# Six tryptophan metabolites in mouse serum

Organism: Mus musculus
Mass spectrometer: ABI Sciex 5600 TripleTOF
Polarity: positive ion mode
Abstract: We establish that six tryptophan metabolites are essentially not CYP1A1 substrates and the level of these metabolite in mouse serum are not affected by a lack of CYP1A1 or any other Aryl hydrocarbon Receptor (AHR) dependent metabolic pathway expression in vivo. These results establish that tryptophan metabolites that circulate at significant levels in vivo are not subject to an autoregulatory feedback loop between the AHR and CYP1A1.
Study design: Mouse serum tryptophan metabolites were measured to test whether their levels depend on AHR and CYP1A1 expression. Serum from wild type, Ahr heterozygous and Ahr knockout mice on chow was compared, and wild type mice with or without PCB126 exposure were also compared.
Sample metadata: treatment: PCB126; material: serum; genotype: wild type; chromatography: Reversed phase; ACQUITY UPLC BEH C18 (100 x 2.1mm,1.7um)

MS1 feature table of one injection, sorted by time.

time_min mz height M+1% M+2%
3.41 482.3382 2.4e2 - -
3.41 195.9138 2.0e2 - -
3.41 324.2369 2.0e2 - -
3.45 227.0887 6.3e2 - -
3.45 785.5276 3.8e2 - -
3.45 190.9332 3.4e2 - -
3.45 772.5149 3.4e2 - -
3.45 707.4547 3.3e2 - -
3.45 159.9637 3.0e2 - -
3.45 606.3904 3.0e2 - -
3.45 365.2533 2.9e2 - -
3.45 122.0956 2.4e2 - -
3.45 640.4399 2.2e2 - -
3.45 314.1654 1.8e2 - -
3.45 98.9611 1.6e2 - -
3.49 254.1370 1.7e3 - -
3.49 173.0796 4.5e2 - -
3.49 643.4505 3.0e2 - -
3.49 313.9077 2.6e2 - -
3.49 215.0906 2.3e2 - -
3.53 601.4397 5.7e2 - -
3.53 308.0851 4.7e2 - -
3.53 647.3977 3.9e2 - -
3.53 133.9275 3.7e2 - -
3.53 156.9647 3.6e2 - -
3.53 537.3617 3.5e2 - -
3.53 524.3488 3.5e2 - -
3.53 619.3998 3.4e2 - -
3.53 423.2587 3.3e2 - -
3.53 139.0739 3.3e2 - -
3.53 234.9461 3.0e2 - -
3.53 269.1007 2.6e2 - -
3.53 319.2138 2.3e2 - -
3.53 154.9663 2.3e2 - -
3.57 526.3642 1.5e3 - -
3.57 656.4299 1.3e3 - -
3.57 409.2799 1.3e3 - -
3.57 495.3148 1.1e3 - -
3.57 255.0587 9.8e2 - -
3.57 592.3729 9.1e2 - -
3.57 684.4617 8.1e2 - -
3.57 500.3758 8.0e2 - -
3.57 714.4714 7.5e2 - -
3.57 101.0596 6.3e2 - -
3.57 677.4066 6.0e2 - -
3.57 539.3769 4.5e2 - -
3.57 510.3393 4.1e2 - -
3.57 455.3136 3.8e2 - -
3.57 603.3724 3.8e2 - -
3.57 498.3288 2.9e2 - -
3.61 583.3693 6.0e2 - -
3.64 757.5295 5.4e2 - -
3.64 158.0837 4.1e2 - -
3.68 597.3845 2.2e3 - -
3.68 539.3419 2.0e3 - -
3.68 247.1295 1.9e3 - -
3.68 368.2716 1.8e3 - -
3.68 251.1853 1.3e3 - -
3.68 468.3244 1.2e3 - -
3.68 728.4896 1.2e3 - -
3.68 691.4210 1.1e3 - -
3.68 626.4171 1.1e3 - -
3.68 554.3606 1.1e3 - -
3.68 410.2803 1.0e3 - -
3.68 279.1802 9.0e2 - -
3.68 310.2306 9.0e2 - -
3.68 568.3779 8.8e2 - -
3.68 327.1788 8.2e2 - -
3.68 182.9614 7.7e2 - -
3.68 556.3698 6.9e2 - -
3.68 407.2617 6.9e2 - -
3.68 289.2019 6.2e2 - -
3.68 679.4615 5.9e2 - -
3.68 629.4331 5.7e2 - -
3.68 82.9963 5.2e2 - -
3.68 637.4516 4.3e2 - -
3.68 213.0746 4.1e2 - -
3.68 388.2387 3.3e2 - -
3.68 562.3306 2.7e2 - -
3.68 98.9835 2.5e2 - -
3.72 563.3767 1.7e3 - -
3.72 521.3669 1.3e3 - -
3.72 454.3072 1.3e3 - -
3.72 649.4101 1.3e3 - -
3.72 575.3390 1.2e3 - -
3.72 357.1886 1.1e3 - -
3.72 633.3816 1.0e3 - -
3.72 655.4630 8.4e2 - -
3.72 371.2038 7.8e2 - -
3.72 432.2626 7.6e2 - -
3.72 644.4554 7.4e2 - -
3.72 374.2243 7.1e2 - -
3.72 460.2612 6.3e2 - -
3.72 440.3222 6.1e2 - -
3.72 476.2886 4.8e2 - -
3.72 61.0068 4.0e2 - -
3.72 299.1819 3.8e2 - -
3.72 153.0525 1.8e2 - -
3.76 481.3362 7.7e2 - -
3.76 672.4578 4.2e2 - -
